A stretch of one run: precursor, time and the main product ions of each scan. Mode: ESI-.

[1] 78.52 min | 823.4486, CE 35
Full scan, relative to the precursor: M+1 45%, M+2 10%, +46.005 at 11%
337.0038;10
465.4830;9
466.3171;15
486.3890;41
526.6413;10
554.4010;25
643.3028;29
644.4703;100
645.5097;19
778.4675;10

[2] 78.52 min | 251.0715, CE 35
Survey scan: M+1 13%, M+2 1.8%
82.9883;9
160.8820;6
195.1613;15
208.2646;14
209.2184;69
213.1721;5
214.8855;100
223.2156;39
233.1649;53
235.0351;16

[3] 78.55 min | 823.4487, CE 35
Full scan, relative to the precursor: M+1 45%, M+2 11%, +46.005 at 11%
466.4158;11
485.4492;8
486.4731;42
518.4371;8
554.5161;42
555.4022;9
643.3311;14
644.3947;100
645.5948;23
779.7296;8

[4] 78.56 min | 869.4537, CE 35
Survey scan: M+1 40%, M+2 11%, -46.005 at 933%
511.5486;50
581.3878;74
725.6519;34
792.8113;84
804.4794;68
807.8016;40
818.6182;100
819.3732;42
823.3353;35
841.5938;55

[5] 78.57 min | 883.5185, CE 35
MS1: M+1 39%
329.3568;100
330.3636;23
391.1880;10
465.3745;38
466.4197;5
553.3237;11
571.3917;18
627.3853;21
628.4918;9
721.5703;18

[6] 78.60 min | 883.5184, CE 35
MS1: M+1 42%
329.3323;100
330.3559;23
391.2722;16
465.2614;37
466.3800;11
553.4167;16
571.4681;19
627.4217;27
628.4213;8
721.4432;15

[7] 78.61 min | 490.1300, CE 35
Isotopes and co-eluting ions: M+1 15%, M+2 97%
452.3358;3
454.2166;100
455.2989;1

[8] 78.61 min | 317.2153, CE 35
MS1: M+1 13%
299.2489;100
301.3253;3

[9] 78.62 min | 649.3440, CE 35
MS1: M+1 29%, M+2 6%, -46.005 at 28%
323.2049;3
341.2119;18
459.5396;1
501.5785;2
523.4229;2
565.3923;2
603.1348;100
613.0366;3
618.6578;2
631.2919;3

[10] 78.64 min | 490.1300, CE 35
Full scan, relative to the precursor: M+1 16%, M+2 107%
452.3683;2
454.2065;100

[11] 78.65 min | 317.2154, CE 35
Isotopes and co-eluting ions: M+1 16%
299.2393;100
301.2643;2

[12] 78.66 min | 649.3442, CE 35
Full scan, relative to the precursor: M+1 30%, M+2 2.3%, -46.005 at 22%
257.0660;3
303.1658;2
341.1774;14
590.4431;2
603.1954;100
612.6679;2
613.2916;3
626.3561;2
631.1085;3
639.6296;3

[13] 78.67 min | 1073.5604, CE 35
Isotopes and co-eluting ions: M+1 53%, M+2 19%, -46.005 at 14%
479.3341;16
742.2069;16
804.3076;28
823.0961;25
845.3131;42
881.3822;81
975.4781;30
993.0388;72
1013.5752;51
1037.4614;100

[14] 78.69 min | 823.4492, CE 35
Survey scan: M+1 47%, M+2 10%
248.9534;4
465.4583;23
467.3707;4
479.5665;5
485.3679;39
553.4376;15
581.3198;19
643.4208;100
661.5668;13
804.8680;6

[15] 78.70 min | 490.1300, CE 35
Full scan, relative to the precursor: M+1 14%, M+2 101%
452.3296;2
454.1831;100
455.2447;3

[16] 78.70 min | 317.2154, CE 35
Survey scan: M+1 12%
299.2701;100
301.3514;3

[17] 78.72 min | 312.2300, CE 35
171.1944;10
183.0991;6
197.0605;25
199.2201;13
201.0987;7
211.1145;24
212.2240;8
275.2011;13
293.2877;100
294.2947;44

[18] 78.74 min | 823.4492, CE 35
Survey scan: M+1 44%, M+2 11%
453.1678;10
465.5172;20
485.4868;47
553.5067;18
642.7634;11
643.4131;100
761.6275;11
762.5471;14
777.2862;11
787.4291;15

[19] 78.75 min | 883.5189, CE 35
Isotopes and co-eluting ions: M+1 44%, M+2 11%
255.2888;10
297.1596;4
329.3306;100
391.3370;9
465.3693;49
553.3964;22
571.4420;10
627.4081;39
706.9039;3
721.5136;13

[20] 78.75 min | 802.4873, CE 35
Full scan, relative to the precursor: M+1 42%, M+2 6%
293.2316;100
294.2576;5
327.3270;3
329.3462;62
490.3884;6
508.2308;4
514.3713;2
526.4083;30
766.4382;2
783.0037;1

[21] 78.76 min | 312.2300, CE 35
169.0414;6
197.1270;27
198.1432;8
199.1424;14
211.1553;25
212.2170;5
227.1967;6
275.2404;10
293.2602;100
294.2596;37

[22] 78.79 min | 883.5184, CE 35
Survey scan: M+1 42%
255.3086;5
311.0267;4
329.2867;100
391.3179;6
465.3746;31
553.4053;12
571.3544;17
627.4456;23
721.5267;14
832.6702;6

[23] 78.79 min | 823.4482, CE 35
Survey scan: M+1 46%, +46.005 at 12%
319.1591;17
485.4319;24
563.4749;16
583.5838;27
643.3770;100
661.5961;40
708.6242;32
762.7514;13
777.3875;25
786.2709;45

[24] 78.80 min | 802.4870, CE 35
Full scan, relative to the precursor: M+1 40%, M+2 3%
293.2817;100
294.3185;3
295.2797;5
311.2611;3
329.2947;63
490.4029;6
508.4872;7
526.3507;18
702.2015;4
783.8315;4

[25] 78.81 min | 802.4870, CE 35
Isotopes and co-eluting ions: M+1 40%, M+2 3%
229.0003;2
293.2786;100
294.2982;14
329.3569;49
330.3651;6
465.2632;3
472.4641;2
490.4576;3
526.3433;27
527.4034;8

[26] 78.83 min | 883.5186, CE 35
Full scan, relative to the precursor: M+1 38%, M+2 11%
255.2219;11
297.1314;4
329.3383;100
391.2009;10
465.3360;35
553.3375;13
571.4020;10
627.2901;29
721.4088;13
832.4463;7

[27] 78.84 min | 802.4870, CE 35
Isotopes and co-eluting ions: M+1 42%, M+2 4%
293.3512;100
294.3052;2
327.2874;6
329.2858;65
456.0524;2
465.4590;5
490.2523;5
508.4532;2
526.3089;26
784.3323;2

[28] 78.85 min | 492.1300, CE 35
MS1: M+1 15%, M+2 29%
445.4260;1
454.1964;51
455.2774;28
456.2390;100
457.2400;1

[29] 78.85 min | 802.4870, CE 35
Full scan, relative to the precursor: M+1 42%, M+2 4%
293.3423;100
294.2644;16
329.3062;47
330.3338;6
490.2982;8
491.2939;2
508.2253;7
526.4680;25
527.4155;5
767.4932;2

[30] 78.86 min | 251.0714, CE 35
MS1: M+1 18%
160.8319;27
194.1569;20
195.0916;47
207.1572;88
207.9772;36
209.2519;100
214.8537;87
223.1891;81
224.1656;13
232.9228;13

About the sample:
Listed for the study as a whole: food metagenome, blank sample
Mass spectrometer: LTQ-FT (Thermo Fisher Scientific)
Sample: organism: food metagenome; food: Tofu
Title: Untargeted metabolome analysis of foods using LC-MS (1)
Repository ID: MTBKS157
